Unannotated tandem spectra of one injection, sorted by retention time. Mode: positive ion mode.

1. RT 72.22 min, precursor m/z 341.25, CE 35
307.27, 46; 325.21, 999

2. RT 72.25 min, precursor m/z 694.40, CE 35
229.07, 116; 279.24, 133; 310.87, 132; 318.14, 194; 335.25, 169; 353.15, 800; 405.25, 107; 413.20, 107; 421.13, 187; 430.80, 115; 434.15, 91; 445.18, 103; 448.40, 96; 474.44, 124; 497.40, 999; 515.24, 191; 532.33, 186; 533.35, 103; 535.19, 107; 578.14, 112; 579.70, 86; 606.29, 116; 637.99, 91; 659.51, 457; 663.47, 311; 675.02, 95; 675.87, 758; 676.97, 387

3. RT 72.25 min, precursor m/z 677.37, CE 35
255.18, 163; 259.22, 146; 326.59, 119; 389.58, 119; 395.27, 135; 407.30, 135; 407.99, 117; 443.29, 406; 463.26, 288; 469.21, 140; 518.52, 125; 526.98, 175; 573.19, 241; 583.35, 180; 601.17, 378; 604.52, 279; 613.45, 168; 616.15, 206; 618.81, 139; 628.04, 118; 630.91, 310; 640.77, 131; 641.43, 137; 649.36, 228; 655.90, 280; 656.93, 142; 658.98, 999; 659.77, 203

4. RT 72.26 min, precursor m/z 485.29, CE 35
183.00, 329; 184.06, 371; 208.96, 174; 239.37, 306; 253.33, 347; 296.18, 155; 320.36, 281; 360.20, 254; 365.46, 823; 367.37, 147; 383.30, 217; 411.16, 510; 413.10, 128; 414.30, 342; 421.86, 210; 423.28, 266; 428.56, 439; 438.36, 174; 439.16, 246; 441.59, 281; 443.93, 396; 449.06, 681; 457.44, 147; 466.43, 500; 467.13, 999; 467.89, 421; 470.61, 173; 485.03, 218

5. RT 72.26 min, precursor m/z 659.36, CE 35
225.05, 138; 261.08, 175; 273.21, 123; 303.16, 300; 307.21, 118; 325.09, 148; 327.16, 187; 333.31, 303; 335.36, 446; 351.22, 397; 357.13, 172; 363.43, 132; 369.36, 705; 377.16, 173; 387.51, 268; 405.27, 152; 415.37, 302; 425.30, 128; 443.32, 999; 461.47, 419; 479.33, 651; 496.99, 224; 563.27, 136; 580.96, 122; 593.26, 139; 612.99, 117; 640.47, 237; 641.38, 403

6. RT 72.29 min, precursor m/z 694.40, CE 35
235.42, 139; 311.30, 210; 335.47, 411; 353.20, 250; 369.88, 100; 394.45, 157; 468.44, 123; 476.00, 177; 479.53, 172; 497.21, 460; 511.66, 157; 531.29, 84; 538.81, 116; 596.35, 999; 597.72, 90; 598.54, 166; 607.21, 123; 630.84, 99; 638.65, 199; 640.94, 94; 648.54, 310; 659.46, 159; 663.44, 477; 664.67, 153; 667.66, 160; 676.09, 467; 676.82, 128; 694.78, 519

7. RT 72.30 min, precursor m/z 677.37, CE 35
240.90, 326; 325.30, 240; 326.78, 193; 335.27, 262; 353.47, 250; 370.46, 166; 371.32, 147; 383.91, 242; 397.08, 425; 423.15, 214; 427.08, 156; 440.33, 156; 454.21, 391; 455.52, 147; 471.15, 186; 477.34, 318; 479.61, 194; 491.33, 214; 544.92, 344; 585.29, 223; 586.17, 195; 603.39, 280; 604.51, 223; 616.38, 251; 633.13, 251; 641.02, 552; 645.22, 445; 659.51, 999

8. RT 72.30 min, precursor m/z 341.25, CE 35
307.16, 43; 325.28, 999

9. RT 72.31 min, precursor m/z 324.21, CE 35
212.10, 32; 268.11, 999

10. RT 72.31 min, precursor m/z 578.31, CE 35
243.96, 263; 335.25, 999; 542.26, 40; 559.81, 103; 560.51, 44

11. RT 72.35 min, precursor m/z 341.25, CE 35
307.25, 33; 325.23, 999

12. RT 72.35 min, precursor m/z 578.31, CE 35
243.97, 230; 335.26, 999; 560.14, 104

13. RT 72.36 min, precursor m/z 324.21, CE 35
212.05, 36; 268.13, 999

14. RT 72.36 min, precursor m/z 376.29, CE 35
122.84, 255; 149.10, 113; 156.09, 171; 163.31, 140; 177.63, 252; 187.06, 127; 223.21, 115; 225.27, 174; 241.07, 257; 270.16, 144; 288.16, 137; 292.19, 171; 302.29, 412; 304.31, 113; 313.17, 596; 317.95, 133; 319.26, 175; 323.04, 146; 327.12, 307; 330.19, 117; 330.90, 166; 333.16, 164; 340.76, 889; 341.38, 574; 347.90, 112; 357.89, 972; 358.57, 944; 359.25, 999

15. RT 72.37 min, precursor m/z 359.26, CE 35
247.02, 55; 251.25, 81; 265.28, 57; 277.53, 160; 313.11, 37; 323.25, 105; 341.22, 999; 350.39, 48

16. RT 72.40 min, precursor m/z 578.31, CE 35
244.05, 261; 335.26, 999; 560.20, 139

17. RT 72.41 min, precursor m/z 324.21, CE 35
212.03, 43; 268.12, 999

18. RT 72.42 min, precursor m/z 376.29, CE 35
121.05, 73; 122.67, 61; 135.09, 113; 144.98, 93; 171.22, 124; 186.97, 54; 197.27, 135; 224.97, 91; 234.20, 70; 251.11, 72; 267.09, 52; 283.12, 79; 286.22, 60; 302.24, 77; 309.20, 139; 310.26, 54; 312.95, 276; 314.19, 59; 316.22, 69; 317.33, 82; 326.85, 155; 334.97, 130; 340.33, 278; 341.18, 847; 344.51, 80; 358.25, 758; 359.12, 999; 367.19, 147

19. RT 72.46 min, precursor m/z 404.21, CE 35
337.24, 53; 341.17, 76; 355.12, 160; 386.96, 999

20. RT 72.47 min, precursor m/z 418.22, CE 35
267.03, 33; 281.11, 72; 355.06, 40; 369.27, 47; 387.11, 999

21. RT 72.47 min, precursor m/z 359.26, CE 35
247.19, 73; 251.27, 76; 270.90, 32; 277.31, 112; 313.10, 35; 323.39, 69; 341.19, 999; 342.03, 30

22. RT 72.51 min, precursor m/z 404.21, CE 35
341.16, 38; 355.28, 35; 387.00, 999

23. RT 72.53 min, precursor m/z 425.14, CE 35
122.66, 98; 137.16, 48; 203.23, 43; 208.80, 44; 216.99, 42; 221.20, 42; 224.99, 57; 237.10, 90; 239.16, 55; 255.01, 59; 276.87, 47; 282.31, 47; 291.03, 40; 304.32, 768; 305.24, 318; 331.20, 46; 337.05, 123; 351.29, 116; 365.34, 267; 367.37, 111; 376.10, 45; 380.45, 68; 388.13, 40; 389.35, 113; 395.22, 53; 397.19, 89; 406.32, 534; 407.23, 999

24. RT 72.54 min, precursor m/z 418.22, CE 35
267.06, 42; 280.98, 55; 369.12, 48; 387.03, 999

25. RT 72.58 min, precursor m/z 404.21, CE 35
386.98, 999

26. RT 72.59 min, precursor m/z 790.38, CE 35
233.18, 186; 387.06, 153; 404.31, 517; 572.03, 122; 590.23, 340; 644.01, 379; 660.91, 516; 670.77, 225; 672.34, 263; 694.99, 369; 727.43, 174; 763.75, 485; 770.31, 360; 771.79, 999; 773.28, 276; 775.13, 153; 790.10, 148

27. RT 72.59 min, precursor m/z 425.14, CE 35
131.94, 32; 212.76, 33; 227.82, 33; 242.09, 38; 248.62, 39; 274.96, 35; 279.33, 34; 285.37, 36; 293.15, 39; 304.39, 999; 305.34, 169; 311.97, 54; 323.12, 117; 335.17, 79; 364.23, 32; 365.41, 192; 366.52, 36; 383.46, 44; 387.08, 64; 389.13, 73; 393.07, 31; 406.27, 341; 407.17, 243; 408.21, 68; 409.30, 39; 415.73, 50

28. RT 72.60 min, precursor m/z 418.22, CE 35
267.06, 31; 281.10, 68; 369.22, 46; 387.09, 999

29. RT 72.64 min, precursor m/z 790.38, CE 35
327.38, 104; 387.15, 270; 388.17, 274; 393.26, 69; 403.98, 534; 413.05, 136; 467.35, 131; 468.98, 67; 488.19, 220; 554.04, 516; 568.54, 49; 593.64, 120; 606.74, 112; 610.90, 114; 653.73, 83; 656.44, 118; 698.00, 207; 699.25, 202; 723.75, 125; 726.08, 229; 751.91, 74; 753.79, 700; 772.27, 999

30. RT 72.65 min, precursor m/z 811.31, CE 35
327.15, 194; 405.04, 93; 425.11, 659; 466.48, 129; 481.12, 194; 497.97, 76; 517.13, 129; 548.68, 230; 550.78, 123; 563.62, 99; 617.17, 137; 620.33, 174; 629.30, 129; 630.57, 77; 671.70, 135; 687.63, 224; 719.37, 295; 720.98, 164; 736.57, 239; 751.58, 260; 764.61, 117; 774.68, 481; 775.67, 142; 780.74, 111; 790.93, 153; 792.17, 999; 793.12, 427; 794.08, 452

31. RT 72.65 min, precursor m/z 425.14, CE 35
146.99, 112; 152.77, 107; 188.68, 39; 207.02, 73; 225.03, 78; 253.12, 146; 267.11, 188; 268.40, 53; 277.06, 56; 298.84, 64; 304.27, 999; 305.36, 83; 308.90, 65; 325.12, 156; 325.93, 41; 339.51, 41; 361.33, 149; 365.49, 210; 367.29, 64; 371.49, 107; 379.41, 99; 383.90, 163; 389.22, 207; 391.15, 64; 393.10, 92; 394.26, 73; 406.28, 320; 407.45, 400

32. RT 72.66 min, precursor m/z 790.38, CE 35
235.23, 447; 315.03, 349; 350.35, 242; 352.30, 517; 409.29, 441; 422.23, 152; 468.89, 164; 483.06, 368; 498.08, 450; 519.73, 165; 521.03, 380; 549.17, 670; 572.40, 687; 613.72, 456; 629.13, 478; 670.50, 776; 671.16, 180; 717.82, 242; 727.32, 497; 745.03, 427; 755.28, 365; 758.65, 334; 772.77, 999; 773.52, 429; 774.16, 488

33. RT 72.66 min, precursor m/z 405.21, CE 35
387.44, 287; 388.08, 999

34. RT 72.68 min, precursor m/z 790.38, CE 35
254.23, 146; 281.16, 125; 329.16, 172; 387.16, 545; 402.79, 272; 403.94, 999; 404.61, 295; 411.34, 182; 445.05, 700; 502.38, 215; 506.43, 239; 572.14, 215; 611.12, 227; 640.42, 245; 670.30, 204; 716.75, 127; 718.57, 185; 735.85, 112; 753.60, 158; 755.02, 355; 771.78, 639; 772.65, 263; 773.42, 158; 774.18, 347

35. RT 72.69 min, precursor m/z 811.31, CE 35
272.07, 79; 421.28, 86; 425.30, 999; 479.24, 160; 510.17, 175; 521.25, 59; 550.52, 100; 580.38, 126; 595.91, 93; 627.28, 79; 673.18, 195; 695.73, 296; 709.20, 428; 737.62, 221; 760.67, 114; 764.89, 107; 773.15, 72; 774.80, 220; 775.54, 79; 792.93, 221; 793.66, 202; 796.07, 66

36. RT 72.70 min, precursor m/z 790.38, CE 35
267.10, 188; 281.46, 226; 404.55, 691; 445.42, 419; 461.38, 246; 496.80, 807; 513.83, 324; 520.96, 516; 545.86, 382; 563.98, 361; 600.89, 749; 603.79, 999; 617.06, 360; 629.48, 528; 675.45, 516; 693.47, 246; 699.27, 227; 727.45, 458; 729.11, 207; 730.48, 885; 731.72, 479; 753.10, 363; 772.15, 285; 773.25, 626

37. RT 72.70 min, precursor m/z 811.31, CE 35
271.06, 430; 426.15, 209; 495.35, 126; 639.59, 199; 674.47, 221; 676.50, 126; 727.20, 174; 734.42, 142; 780.45, 294; 781.26, 126; 793.49, 999; 794.48, 299

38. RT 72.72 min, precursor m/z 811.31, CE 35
396.11, 75; 425.33, 814; 528.98, 82; 597.47, 370; 621.01, 90; 636.23, 68; 690.70, 146; 691.45, 166; 694.33, 98; 699.89, 104; 723.60, 174; 737.51, 232; 757.64, 281; 774.35, 999; 792.23, 273; 793.04, 987

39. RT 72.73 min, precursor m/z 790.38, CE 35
405.32, 141; 508.96, 118; 517.54, 102; 518.45, 35; 563.13, 152; 618.14, 119; 662.04, 43; 663.41, 35; 702.22, 87; 703.33, 75; 733.34, 59; 743.80, 182; 745.21, 188; 747.52, 39; 753.18, 289; 758.86, 87; 762.80, 54; 771.44, 270; 773.10, 999; 773.85, 50

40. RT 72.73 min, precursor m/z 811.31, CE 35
375.55, 145; 527.01, 135; 534.68, 178; 607.47, 102; 626.34, 92; 650.92, 93; 661.37, 390; 754.02, 147; 754.66, 536; 758.17, 220; 768.08, 306; 775.33, 231; 781.06, 202; 792.23, 354; 793.48, 312; 794.57, 999

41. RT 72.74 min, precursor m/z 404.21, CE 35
387.45, 199; 388.09, 999

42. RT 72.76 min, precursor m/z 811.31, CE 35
295.26, 371; 345.22, 277; 380.21, 576; 426.18, 299; 436.93, 601; 466.13, 329; 480.30, 241; 551.42, 242; 567.26, 810; 621.31, 594; 622.34, 472; 632.19, 524; 646.33, 260; 708.80, 454; 713.30, 646; 714.03, 224; 731.80, 719; 754.53, 242; 759.00, 999; 793.49, 244

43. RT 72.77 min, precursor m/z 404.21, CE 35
387.94, 999

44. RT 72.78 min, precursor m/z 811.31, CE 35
366.96, 263; 375.10, 191; 410.29, 93; 427.29, 179; 517.97, 373; 559.33, 229; 635.55, 274; 653.35, 204; 671.54, 663; 675.27, 241; 697.22, 343; 724.54, 882; 733.26, 276; 759.19, 203; 777.26, 999; 794.35, 300; 799.85, 142

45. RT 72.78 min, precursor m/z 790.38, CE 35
343.02, 350; 435.39, 187; 449.39, 153; 451.42, 119; 469.37, 75; 655.22, 101; 686.00, 93; 692.36, 205; 702.13, 136; 719.43, 154; 730.29, 145; 736.03, 110; 737.26, 503; 756.33, 999; 771.89, 283

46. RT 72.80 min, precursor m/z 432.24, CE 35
267.08, 35; 280.96, 82; 369.22, 72; 387.11, 999

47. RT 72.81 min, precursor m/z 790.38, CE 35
289.42, 242; 295.12, 230; 386.79, 170; 488.00, 493; 493.27, 474; 514.22, 131; 602.53, 340; 620.96, 229; 626.11, 316; 651.03, 421; 653.04, 131; 676.42, 244; 678.71, 180; 695.48, 464; 697.89, 330; 711.18, 774; 730.65, 181; 755.81, 832; 757.43, 144; 760.20, 304; 774.42, 999; 775.19, 144

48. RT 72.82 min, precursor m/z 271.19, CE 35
76.75, 40; 111.04, 32; 128.98, 34; 146.81, 34; 156.95, 91; 162.27, 44; 180.61, 41; 189.17, 35; 192.84, 35; 210.91, 46; 225.17, 49; 229.08, 43; 235.11, 70; 243.06, 33; 253.05, 999; 253.89, 34; 256.23, 39; 271.11, 61

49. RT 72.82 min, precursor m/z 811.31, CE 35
293.13, 297; 353.13, 155; 395.84, 245; 425.44, 77; 459.54, 116; 527.01, 132; 554.81, 116; 561.33, 211; 685.19, 131; 700.39, 125; 739.57, 109; 756.79, 265; 759.30, 108; 769.36, 377; 776.93, 140; 780.05, 132; 793.81, 266; 795.50, 999

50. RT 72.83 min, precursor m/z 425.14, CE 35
123.12, 55; 163.02, 41; 169.03, 43; 178.99, 101; 184.91, 60; 205.72, 55; 210.06, 48; 222.11, 149; 253.16, 200; 260.97, 51; 263.05, 106; 285.25, 323; 295.32, 94; 305.45, 88; 314.20, 57; 348.22, 89; 364.28, 43; 365.34, 343; 367.50, 120; 368.13, 76; 376.59, 69; 380.11, 78; 398.36, 71; 407.19, 999; 407.81, 232; 408.44, 398; 416.80, 43; 418.70, 88

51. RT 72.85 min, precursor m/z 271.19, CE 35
94.88, 42; 109.08, 37; 147.02, 85; 156.94, 42; 170.91, 52; 193.17, 55; 211.05, 32; 229.06, 46; 229.89, 40; 235.13, 53; 243.15, 71; 253.07, 999; 271.12, 55

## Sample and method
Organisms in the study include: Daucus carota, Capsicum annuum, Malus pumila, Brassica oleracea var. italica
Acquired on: LTQ-FT (Thermo Fisher Scientific)
Sample: isolate: KDRI2022_SE62_KP005; organism: Brassica rapa var. pekinensis; tissue: shoot
Dataset: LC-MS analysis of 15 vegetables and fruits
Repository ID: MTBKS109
